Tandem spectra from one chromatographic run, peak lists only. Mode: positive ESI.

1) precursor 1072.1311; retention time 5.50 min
ms2 = [(110.073,27),(183.150,58),(197.129,24),(198.124,30),(211.144,73),(226.118,100),(323.168,43),(354.179,28),(436.258,36),(511.287,27)]

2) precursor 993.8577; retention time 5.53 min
ms2 = [(183.150,42),(197.129,20),(198.124,28),(200.140,24),(211.142,23),(217.135,20),(226.118,100),(323.170,22),(340.163,20),(436.254,26)]

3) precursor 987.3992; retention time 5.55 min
ms2 = [(110.072,21),(183.148,63),(211.144,43),(226.119,100),(309.156,21),(436.254,31),(470.243,24),(507.228,23),(624.370,31),(640.382,37)]

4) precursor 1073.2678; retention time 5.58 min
ms2 = [(183.149,78),(211.144,78),(226.119,100),(226.152,46),(323.171,39),(354.178,34),(436.255,42),(453.240,34),(470.239,34),(598.296,37)]

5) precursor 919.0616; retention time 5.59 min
ms2 = [(115.088,32),(183.148,73),(211.145,46),(226.118,100),(309.155,29),(323.173,34),(354.177,27),(436.255,35),(437.256,26),(624.367,40)]

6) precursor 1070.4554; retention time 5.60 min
ms2 = [(183.148,40),(211.145,70),(226.118,100),(226.153,28),(227.119,27),(323.170,29),(436.261,34),(598.305,28),(624.369,27),(640.376,45)]

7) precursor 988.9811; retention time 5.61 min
ms2 = [(183.147,47),(197.129,18),(198.121,19),(211.144,62),(226.118,100),(323.173,22),(354.176,18),(436.252,22),(507.221,25),(640.378,24)]

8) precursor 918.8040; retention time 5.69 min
ms2 = [(110.069,28),(183.149,79),(198.125,31),(211.144,64),(226.116,100),(245.130,30),(354.174,35),(507.228,29),(624.367,26),(697.365,26)]

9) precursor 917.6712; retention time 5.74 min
ms2 = [(101.070,21),(115.085,20),(183.148,48),(211.143,44),(217.129,20),(226.117,100),(323.170,28),(598.304,20),(624.371,20),(697.367,24)]

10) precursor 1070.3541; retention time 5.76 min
ms2 = [(183.148,60),(211.143,39),(226.119,100),(323.168,28),(339.205,30),(436.256,37),(453.240,28),(511.287,47),(640.872,26),(862.477,29)]

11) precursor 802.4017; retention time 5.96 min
ms2 = [(152.073,19),(220.036,18),(337.272,100),(338.272,18),(538.291,19),(556.306,97),(557.310,23),(586.309,17),(604.325,23),(802.395,10)]

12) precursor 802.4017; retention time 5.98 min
ms2 = [(152.070,13),(220.038,21),(337.275,88),(338.280,22),(478.292,11),(538.291,23),(539.293,13),(556.304,100),(557.305,26),(586.313,23)]

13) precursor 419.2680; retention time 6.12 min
ms2 = [(211.100,19),(229.110,17),(231.113,2),(247.121,58),(248.125,5),(265.132,100),(266.136,12),(283.144,11),(401.260,3),(419.266,2)]

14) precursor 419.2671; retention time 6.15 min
ms2 = [(116.985,3),(211.101,8),(229.110,21),(235.034,2),(247.121,65),(265.132,100),(266.135,8),(283.142,8),(284.152,4),(359.256,3)]

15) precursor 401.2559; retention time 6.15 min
ms2 = [(211.102,11),(229.111,21),(233.075,6),(247.123,64),(247.191,5),(249.155,11),(265.131,100),(266.136,18),(283.137,6),(309.175,7)]

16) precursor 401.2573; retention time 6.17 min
ms2 = [(133.966,8),(138.067,6),(152.987,9),(212.028,7),(229.106,27),(247.123,33),(265.132,100),(265.968,7),(266.134,7),(283.150,8)]

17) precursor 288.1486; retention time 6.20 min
ms2 = [(93.074,7),(131.001,8),(167.022,10),(190.968,12),(211.104,16),(229.110,12),(247.121,51),(265.132,100),(266.127,7),(283.144,8)]

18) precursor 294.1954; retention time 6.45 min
ms2 = [(131.001,42),(149.011,29),(167.023,51),(209.067,5),(223.049,20),(224.047,6),(239.134,24),(257.143,21),(275.152,100),(276.160,11)]

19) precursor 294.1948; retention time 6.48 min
ms2 = [(109.101,10),(131.000,16),(149.011,19),(167.021,30),(185.031,9),(223.050,32),(239.130,31),(257.142,24),(275.153,100),(276.156,22)]

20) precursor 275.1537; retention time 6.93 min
ms2 = [(149.016,3),(163.027,2),(167.059,2),(223.098,2),(239.131,18),(240.134,3),(257.143,16),(257.313,2),(258.151,7),(275.154,100)]

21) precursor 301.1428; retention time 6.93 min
ms2 = [(84.960,10),(171.015,9),(239.129,10),(257.141,19),(275.151,100),(276.157,18),(277.187,17),(278.191,12),(293.164,33),(294.167,15)]

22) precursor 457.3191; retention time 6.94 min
ms2 = [(239.132,24),(240.136,2),(257.143,31),(275.153,100),(276.156,13),(277.159,3),(277.187,4),(293.163,44),(294.167,4),(311.175,4)]

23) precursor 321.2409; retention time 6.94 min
ms2 = [(239.132,13),(257.142,14),(261.140,6),(275.152,100),(276.154,11),(279.146,16),(293.162,35),(294.159,8),(298.175,8),(303.181,6)]

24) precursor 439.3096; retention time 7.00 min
ms2 = [(201.182,4),(239.130,17),(257.143,32),(258.147,4),(275.152,100),(276.155,13),(293.161,36),(294.168,4),(308.139,3),(311.178,5)]

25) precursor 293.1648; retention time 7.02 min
ms2 = [(155.088,3),(185.022,4),(228.094,3),(239.132,24),(257.143,29),(258.147,6),(275.152,100),(276.123,3),(276.159,18),(293.163,74)]

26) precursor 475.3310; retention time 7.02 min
ms2 = [(239.130,14),(257.140,21),(258.148,3),(275.153,100),(276.154,17),(279.041,3),(293.163,41),(294.166,8),(311.175,4),(457.324,3)]

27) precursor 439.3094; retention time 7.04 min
ms2 = [(220.130,3),(228.985,4),(239.133,10),(257.145,25),(258.148,5),(275.153,100),(275.206,4),(276.157,10),(293.164,43),(294.167,5)]

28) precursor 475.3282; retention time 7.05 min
ms2 = [(239.131,12),(257.142,13),(275.153,100),(276.158,7),(277.154,3),(293.165,41),(294.166,6),(311.180,4),(439.308,4),(457.327,3)]

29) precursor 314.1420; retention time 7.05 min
ms2 = [(105.033,7),(119.083,8),(149.058,13),(239.134,15),(257.140,36),(271.099,13),(275.152,100),(276.154,13),(293.163,38),(294.173,10)]

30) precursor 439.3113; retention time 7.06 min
ms2 = [(239.131,18),(240.138,4),(257.144,27),(258.144,6),(275.153,100),(276.156,17),(293.164,36),(294.167,8),(298.164,3),(311.170,7)]

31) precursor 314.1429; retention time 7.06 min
ms2 = [(149.059,6),(239.134,10),(257.143,22),(269.087,5),(273.109,5),(275.153,100),(276.156,18),(291.122,6),(293.159,23),(294.176,5)]

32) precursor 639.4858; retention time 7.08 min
ms2 = [(239.140,11),(257.144,23),(275.152,100),(276.159,17),(293.161,30),(294.166,8),(295.175,10),(311.172,8),(341.202,10),(457.321,12)]

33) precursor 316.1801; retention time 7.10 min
ms2 = [(109.110,7),(149.060,23),(178.976,10),(239.131,28),(257.141,26),(258.145,7),(275.153,100),(276.162,23),(277.160,12),(293.163,35)]

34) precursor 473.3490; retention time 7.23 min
ms2 = [(131.002,39),(149.012,33),(167.024,30),(217.127,72),(223.050,100),(285.174,34),(303.184,99),(322.228,60),(359.212,81),(377.219,57)]

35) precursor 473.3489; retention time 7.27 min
ms2 = [(131.001,22),(167.025,28),(217.128,48),(223.049,79),(267.163,24),(285.174,32),(303.183,100),(322.225,42),(359.210,46),(377.224,37)]

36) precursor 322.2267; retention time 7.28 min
ms2 = [(121.034,10),(131.000,18),(149.014,20),(167.022,30),(223.049,11),(267.169,18),(279.107,8),(285.174,48),(303.185,100),(304.190,6)]

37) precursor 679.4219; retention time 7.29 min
ms2 = [(267.166,18),(285.174,32),(303.185,100),(304.190,9),(321.193,17),(341.207,13),(359.207,30),(375.251,22),(551.401,10),(569.411,17)]

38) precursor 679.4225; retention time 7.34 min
ms2 = [(184.074,25),(267.164,18),(285.170,11),(303.185,100),(321.193,19),(341.202,17),(359.211,42),(375.251,16),(377.224,14),(569.410,16)]

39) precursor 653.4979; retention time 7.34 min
ms2 = [(209.070,5),(217.128,7),(258.133,5),(325.235,100),(325.293,7),(326.236,20),(335.230,4),(341.748,4),(351.250,74),(352.252,10)]

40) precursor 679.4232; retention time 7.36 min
ms2 = [(184.076,41),(267.162,29),(285.172,14),(303.184,100),(304.184,18),(321.187,18),(341.196,24),(359.210,64),(375.252,24),(569.406,16)]

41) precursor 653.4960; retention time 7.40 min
ms2 = [(104.110,7),(325.231,39),(326.234,10),(348.747,7),(351.252,100),(352.255,27),(353.260,10),(414.307,7),(569.483,7),(622.028,9)]

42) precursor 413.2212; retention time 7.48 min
ms2 = [(117.071,10),(185.050,12),(293.178,27),(303.178,10),(311.189,100),(312.190,12),(313.149,10),(317.194,9),(329.201,57),(330.204,14)]

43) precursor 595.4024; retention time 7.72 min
ms2 = [(303.183,3),(317.178,89),(318.181,13),(319.158,3),(335.189,100),(336.193,17),(339.170,4),(339.294,2),(358.203,2),(377.260,2)]

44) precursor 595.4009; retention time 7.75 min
ms2 = [(241.075,3),(301.202,9),(313.269,5),(317.179,79),(318.184,17),(319.156,4),(321.207,4),(335.190,100),(336.196,23),(353.188,4)]

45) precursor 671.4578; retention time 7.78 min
ms2 = [(184.890,5),(317.181,38),(318.179,8),(319.196,17),(319.929,6),(335.191,100),(336.194,15),(337.210,32),(360.226,5),(671.455,5)]

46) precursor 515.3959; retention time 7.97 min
ms2 = [(131.001,23),(149.012,23),(167.021,24),(223.049,60),(231.143,68),(313.202,23),(331.215,83),(350.259,100),(387.242,73),(405.249,28)]

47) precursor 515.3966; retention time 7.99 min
ms2 = [(112.029,27),(131.001,23),(167.023,31),(223.049,61),(231.142,77),(313.209,45),(331.218,100),(350.263,37),(387.246,52),(405.252,19)]

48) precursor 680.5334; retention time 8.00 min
ms2 = [(184.072,2),(223.050,2),(231.143,5),(331.217,2),(350.258,11),(350.759,6),(351.262,2),(353.266,100),(354.272,11),(387.244,2)]

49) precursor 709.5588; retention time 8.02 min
ms2 = [(184.072,4),(353.265,100),(353.333,2),(354.270,20),(355.272,3),(363.268,2),(365.104,2),(379.282,75),(380.284,15),(381.279,2)]

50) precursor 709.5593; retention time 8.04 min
ms2 = [(184.072,5),(353.266,100),(354.271,15),(355.269,3),(361.207,3),(377.284,3),(378.020,2),(379.283,63),(380.284,13),(381.284,4)]

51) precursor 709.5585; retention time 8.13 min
ms2 = [(184.075,3),(337.161,1),(351.253,1),(353.267,41),(354.270,7),(355.266,1),(379.283,100),(380.286,19),(381.288,3)]

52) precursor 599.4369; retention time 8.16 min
ms2 = [(319.194,29),(319.241,1),(320.199,5),(321.190,2),(337.205,100),(338.209,18),(339.216,3),(341.195,2),(355.216,15),(356.220,3)]

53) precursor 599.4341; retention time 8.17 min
ms2 = [(310.894,1),(319.193,30),(320.209,3),(321.232,3),(337.205,100),(338.207,15),(339.235,3),(355.217,22),(356.218,8),(357.247,1)]

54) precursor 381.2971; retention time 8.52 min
ms2 = [(170.995,39),(174.990,55),(181.051,39),(185.010,67),(189.006,100),(191.000,40),(199.025,36),(201.019,25),(203.022,41),(205.019,34)]

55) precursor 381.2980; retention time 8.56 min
ms2 = [(131.000,30),(143.001,38),(167.036,27),(170.994,29),(174.990,73),(185.011,73),(187.004,23),(189.005,100),(199.027,30),(203.020,58)]

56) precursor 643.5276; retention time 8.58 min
ms2 = [(98.987,4),(138.055,4),(184.071,5),(215.129,4),(339.283,9),(361.283,6),(641.427,11),(641.474,4),(641.941,6),(643.526,100)]

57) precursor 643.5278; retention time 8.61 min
ms2 = [(184.076,10),(261.958,5),(264.281,5),(325.053,4),(339.220,5),(339.299,13),(621.450,5),(641.444,18),(641.933,12),(643.529,100)]

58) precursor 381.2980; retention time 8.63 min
ms2 = [(143.000,33),(153.021,38),(157.016,42),(170.996,45),(174.989,62),(185.010,100),(189.004,72),(195.067,37),(199.027,58),(203.020,32)]

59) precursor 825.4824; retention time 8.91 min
ms2 = [(184.075,20),(288.980,4),(303.985,4),(305.980,100),(306.985,16),(307.978,9),(365.101,4),(617.515,11),(641.606,4),(825.489,18)]

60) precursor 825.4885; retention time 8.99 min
ms2 = [(146.985,5),(184.077,16),(206.051,5),(303.987,5),(305.982,100),(306.986,18),(532.650,4),(648.477,13),(765.582,5),(825.480,14)]

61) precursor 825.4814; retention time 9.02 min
ms2 = [(146.979,13),(184.073,18),(206.053,8),(303.988,7),(305.982,100),(306.985,15),(307.989,12),(365.101,8),(423.309,19),(825.478,16)]

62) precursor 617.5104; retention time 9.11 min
ms2 = [(133.979,21),(247.202,24),(287.944,20),(288.999,24),(292.106,21),(455.981,20),(475.990,23),(477.976,19),(540.008,68),(617.517,100)]

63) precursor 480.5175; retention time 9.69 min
ms2 = [(88.075,3),(159.121,3),(228.233,7),(232.784,3),(248.814,3),(256.265,10),(257.269,4),(339.290,3),(340.367,4),(480.513,100)]

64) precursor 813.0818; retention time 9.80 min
ms2 = [(117.089,16),(184.073,100),(185.078,14),(331.209,15),(447.290,26),(505.336,14),(563.384,24),(621.416,27),(679.458,15),(795.544,17)]

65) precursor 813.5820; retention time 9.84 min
ms2 = [(115.079,12),(117.090,20),(175.134,21),(184.073,100),(389.245,16),(563.371,16),(652.530,11),(673.515,17),(679.465,26),(737.497,12)]

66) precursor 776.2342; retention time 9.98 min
ms2 = [(223.064,26),(281.048,20),(285.007,29),(299.063,70),(355.071,100),(356.070,35),(357.069,24),(359.027,43),(371.101,36),(429.086,30)]

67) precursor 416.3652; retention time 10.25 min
ms2 = [(135.925,3),(149.097,3),(150.069,15),(151.076,100),(152.083,12),(161.100,3),(191.104,17),(192.109,5),(205.121,6),(416.364,22)]

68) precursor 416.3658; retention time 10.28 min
ms2 = [(122.072,6),(150.068,16),(151.076,100),(152.080,19),(153.087,5),(164.085,4),(177.093,15),(191.107,27),(205.123,5),(416.368,28)]

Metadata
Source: Homo sapiens
MS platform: maXis
Run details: method: positive ESI, C18 RP-UPLC, maXis Impact, 5 uL injection; extract: methanol-water (4:1); material: breast milk; clinical group: healthy
Tags: breast milk, GNPS, SEED CMI
Accession: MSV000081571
